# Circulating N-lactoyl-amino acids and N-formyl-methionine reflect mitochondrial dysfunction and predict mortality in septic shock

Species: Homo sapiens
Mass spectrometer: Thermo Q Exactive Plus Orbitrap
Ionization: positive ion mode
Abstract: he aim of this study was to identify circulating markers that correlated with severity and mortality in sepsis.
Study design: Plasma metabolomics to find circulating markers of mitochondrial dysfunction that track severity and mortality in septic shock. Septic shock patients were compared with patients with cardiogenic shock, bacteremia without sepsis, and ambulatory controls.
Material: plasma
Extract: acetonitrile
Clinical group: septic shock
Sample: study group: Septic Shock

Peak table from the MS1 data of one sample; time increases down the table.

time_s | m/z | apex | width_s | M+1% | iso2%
181 | 204.102 | 2.5e5 | 7 | - | -
181 | 136.062 | 2.4e5 | 11 | - | -
181 | 759.287 | 1.8e5 | 32 | 47 | -
181 | 430.295 | 1.7e5 | 12 | 33 | -
181 | 528.262 | 1.4e5 | 12 | 34 | -
181 | 452.277 | 8.2e4 | 12 | 28 | -
181 | 334.137 | 6.1e4 | 13 | - | -
181 | 344.156 | 6.0e4 | 11 | - | -
181 | 176.043 | 5.6e4 | 12 | - | -
181 | 330.098 | 5.6e4 | 23 | - | -
181 | 590.181 | 5.4e4 | 8 | - | -
181 | 243.134 | 5.2e4 | 22 | - | -
181 | 474.309 | 4.6e4 | 24 | - | -
181 | 219.066 | 4.6e4 | 10 | - | -
182 | 582.246 | 8.7e4 | 24 | - | -
182 | 145.076 | 4.4e4 | 12 | - | -
185 | 200.997 | 9.6e4 | 22 | - | -
185 | 295.106 | 9.1e4 | 7 | - | -
185 | 497.293 | 8.7e4 | 11 | 30 | -
185 | 315.203 | 5.3e4 | 8 | - | -
186 | 407.131 | 8.2e5 | 17 | 19 | -
186 | 279.132 | 6.3e5 | 8 | 13 | -
186 | 257.149 | 4.9e5 | 11 | 12 | -
186 | 305.197 | 2.4e5 | 6 | - | -
186 | 199.001 | 2.0e5 | 28 | - | -
186 | 431.129 | 1.5e5 | 18 | 24 | -
186 | 423.105 | 1.3e5 | 17 | - | -
186 | 288.087 | 7.5e4 | 29 | - | -
186 | 605.236 | 7.3e4 | 12 | - | -
186 | 308.183 | 7.0e4 | 10 | - | -
186 | 101.071 | 6.7e4 | 87 | - | -
186 | 269.126 | 6.3e4 | 6 | - | -
186 | 291.132 | 6.0e4 | 15 | - | -
186 | 157.097 | 5.8e4 | 8 | - | -
186 | 286.188 | 5.3e4 | 6 | - | -
186 | 258.170 | 5.2e4 | 12 | - | -
186 | 155.070 | 5.0e4 | 24 | - | -
186 | 174.103 | 4.6e4 | 6 | - | -
186 | 314.148 | 4.3e4 | 15 | - | -
186 | 251.103 | 4.2e4 | 5 | - | -
187 | 235.108 | 2.9e5 | 6 | - | -
187 | 403.087 | 2.3e5 | 6 | 20 | -
187 | 240.003 | 1.1e5 | 6 | - | -
187 | 218.081 | 6.6e4 | 7 | - | -
187 | 594.192 | 5.5e4 | 21 | - | -
187 | 122.060 | 4.7e4 | 19 | - | -
187 | 233.092 | 4.3e4 | 5 | - | -
188 | 224.029 | 6.3e5 | 7 | 10 | -
188 | 188.071 | 6.2e5 | 10 | 13 | -
188 | 379.194 | 5.4e5 | 9 | 15 | -
188 | 188.176 | 2.0e5 | 66 | - | -
188 | 226.069 | 1.8e5 | 5 | - | -
188 | 425.069 | 1.2e5 | 4 | - | -
188 | 126.066 | 9.3e4 | 11 | - | -
188 | 429.113 | 8.7e4 | 8 | - | -
188 | 478.197 | 8.4e4 | 10 | - | -
188 | 616.174 | 6.5e4 | 5 | - | -
188 | 146.060 | 4.8e4 | 6 | - | -
188 | 402.285 | 4.5e4 | 11 | - | -
190 | 137.046 | 2.4e5 | 7 | - | -
190 | 186.076 | 1.1e5 | 6 | - | -
190 | 451.111 | 1.0e5 | 6 | - | -
190 | 357.212 | 5.5e4 | 5 | - | -
191 | 257.113 | 6.3e5 | 9 | - | -
191 | 396.162 | 3.4e5 | 5 | - | -
191 | 274.201 | 2.2e5 | 12 | - | -
191 | 96.922 | 1.2e5 | 5 | - | -
192 | 500.223 | 8.6e5 | 10 | 26 | -
192 | 370.172 | 8.5e5 | 9 | - | -
192 | 113.034 | 6.3e5 | 6 | - | -
192 | 80.948 | 4.3e5 | 13 | - | -
192 | 484.229 | 3.8e5 | 6 | - | -
192 | 360.202 | 3.7e5 | 6 | - | -
192 | 456.310 | 3.4e5 | 8 | 28 | -
192 | 158.118 | 2.7e5 | 5 | - | -
192 | 193.163 | 2.6e5 | 7 | - | -
192 | 370.208 | 2.4e5 | 15 | - | -
192 | 256.300 | 2.2e5 | 60 | - | -
192 | 303.108 | 1.9e5 | 7 | - | -
192 | 82.945 | 1.4e5 | 6 | - | -
193 | 155.093 | 2.6e5 | 12 | - | -
193 | 177.074 | 1.2e5 | 6 | - | -
193 | 473.359 | 1.1e5 | 9 | - | -
194 | 152.022 | 8.2e5 | 9 | - | -
194 | 307.065 | 6.3e5 | 6 | - | -
194 | 100.076 | 3.8e5 | 13 | - | -
194 | 498.208 | 2.2e5 | 12 | - | -
194 | 194.007 | 2.0e5 | 6 | - | -
195 | 86.071 | 5.0e5 | 7 | - | -
195 | 208.072 | 2.7e5 | 13 | - | -
195 | 376.029 | 1.8e5 | 8 | - | -
195 | 354.047 | 1.8e5 | 9 | - | -
195 | 248.064 | 1.8e5 | 5 | - | -
195 | 71.048 | 1.5e5 | 12 | - | -
195 | 229.003 | 1.3e5 | 8 | - | -
195 | 72.044 | 1.3e5 | 7 | - | -
195 | 71.176 | 8.6e4 | 10 | - | -
197 | 385.149 | 1.0e6 | 19 | 22 | -
197 | 114.734 | 1.0e6 | 8 | - | -
197 | 113.404 | 1.0e6 | 8 | - | -
197 | 371.167 | 6.7e5 | 9 | - | -
197 | 136.022 | 2.1e5 | 115 | - | -
197 | 225.269 | 1.7e5 | 6 | - | -
198 | 86.071 | 5.5e5 | 7 | - | -
198 | 153.058 | 2.8e5 | 13 | - | -
198 | 302.196 | 2.6e5 | 13 | - | -
199 | 209.117 | 1.0e6 | 26 | - | -
199 | 191.107 | 1.0e6 | 20 | 13 | -
199 | 99.043 | 4.5e5 | 9 | - | -
199 | 402.176 | 4.3e5 | 21 | - | -
199 | 124.087 | 3.7e5 | 98 | - | -
199 | 233.165 | 3.7e5 | 5 | - | -
199 | 279.131 | 3.6e5 | 8 | - | -
199 | 102.066 | 1.3e5 | 12 | - | -
200 | 179.107 | 2.5e5 | 30 | - | -
200 | 425.189 | 1.8e5 | 6 | - | -
201 | 114.027 | 8.9e5 | 6 | - | -
201 | 330.227 | 3.5e5 | 13 | - | -
201 | 284.186 | 2.9e5 | 11 | - | -
201 | 82.945 | 1.5e5 | 7 | - | -
201 | 333.133 | 1.3e5 | 7 | - | -
201 | 356.192 | 1.1e5 | 5 | - | -
202 | 151.075 | 2.3e5 | 32 | - | -
202 | 123.044 | 1.9e5 | 6 | - | -
202 | 195.076 | 7.9e4 | 6 | - | -
204 | 312.130 | 1.1e6 | 8 | 11 | -
204 | 272.186 | 1.6e5 | 15 | - | -
204 | 269.074 | 1.2e5 | 6 | - | -
205 | 180.088 | 3.3e5 | 9 | - | -
205 | 167.045 | 1.1e5 | 6 | - | -
205 | 138.074 | 9.2e4 | 16 | - | -
205 | 96.922 | 6.8e4 | 15 | - | -
205 | 367.223 | 4.6e4 | 6 | - | -
205 | 782.567 | 4.3e4 | 7 | - | -
206 | 142.086 | 5.7e5 | 11 | - | -
206 | 229.082 | 4.8e5 | 7 | - | -
206 | 181.061 | 3.0e5 | 8 | - | -
206 | 133.050 | 2.6e5 | 7 | - | -
206 | 157.061 | 2.2e5 | 7 | - | -
206 | 212.074 | 1.8e5 | 7 | - | -
206 | 97.028 | 1.7e5 | 7 | - | -
206 | 223.097 | 1.4e5 | 7 | - | -
206 | 79.006 | 1.1e5 | 6 | - | -
206 | 210.134 | 8.6e4 | 6 | - | -
206 | 90.091 | 8.2e4 | 73 | - | -
206 | 351.066 | 7.2e4 | 6 | - | -
206 | 585.269 | 6.5e4 | 7 | - | -
206 | 251.103 | 6.4e4 | 7 | - | -
207 | 257.150 | 7.5e5 | 10 | 15 | -
207 | 100.112 | 7.0e5 | 5 | - | -
207 | 139.050 | 2.4e5 | 11 | - | -
207 | 211.071 | 2.0e5 | 8 | - | -
207 | 278.069 | 1.7e5 | 8 | - | -
207 | 111.055 | 1.6e5 | 58 | - | -
207 | 159.051 | 1.6e5 | 10 | - | -
207 | 156.077 | 1.5e5 | 8 | - | -
207 | 79.450 | 1.3e5 | 7 | - | -
207 | 328.212 | 1.2e5 | 10 | - | -
207 | 152.057 | 7.1e4 | 7 | - | -
207 | 122.024 | 7.0e4 | 6 | - | -
207 | 181.086 | 6.5e4 | 7 | - | -
207 | 479.229 | 5.9e4 | 7 | - | -
207 | 318.227 | 5.7e4 | 9 | - | -
207 | 402.285 | 5.7e4 | 6 | - | -
207 | 116.046 | 5.4e4 | 7 | - | -
207 | 358.201 | 5.0e4 | 10 | - | -
207 | 372.201 | 4.8e4 | 11 | - | -
207 | 317.056 | 4.3e4 | 15 | - | -
208 | 116.107 | 4.3e5 | 6 | - | -
208 | 125.164 | 3.9e5 | 5 | - | -
208 | 232.027 | 1.3e5 | 10 | - | -
208 | 179.147 | 1.2e5 | 4 | - | -
208 | 224.128 | 1.0e5 | 11 | - | -
208 | 176.128 | 1.0e5 | 5 | - | -
208 | 250.038 | 7.4e4 | 9 | - | -
208 | 180.102 | 6.1e4 | 10 | - | -
210 | 259.093 | 3.6e5 | 10 | 15 | -
210 | 223.071 | 1.0e5 | 9 | - | -
210 | 165.076 | 4.8e4 | 7 | - | -
210 | 121.040 | 4.4e4 | 9 | - | -
211 | 258.109 | 6.8e5 | 12 | 12 | -
211 | 575.369 | 3.8e5 | 10 | 36 | -
211 | 211.117 | 6.3e4 | 10 | - | -
211 | 193.061 | 6.0e4 | 9 | - | -
211 | 206.102 | 4.9e4 | 9 | - | -
211 | 216.123 | 4.4e4 | 5 | - | -
212 | 429.129 | 4.6e5 | 16 | 29 | -
212 | 446.156 | 4.3e5 | 15 | - | -
212 | 603.293 | 1.7e5 | 6 | - | -
212 | 411.118 | 1.3e5 | 12 | - | -
212 | 621.304 | 1.2e5 | 5 | - | -
212 | 110.071 | 6.8e4 | 12 | - | -
212 | 377.146 | 5.9e4 | 9 | - | -
212 | 601.335 | 5.5e4 | 5 | - | -
212 | 143.082 | 5.4e4 | 40 | - | -
213 | 126.066 | 9.8e5 | 7 | 5 | -
213 | 150.113 | 6.5e5 | 6 | - | -
213 | 430.295 | 4.1e5 | 6 | - | -
213 | 528.263 | 3.1e5 | 7 | 30 | -
213 | 102.128 | 2.5e5 | 11 | - | -
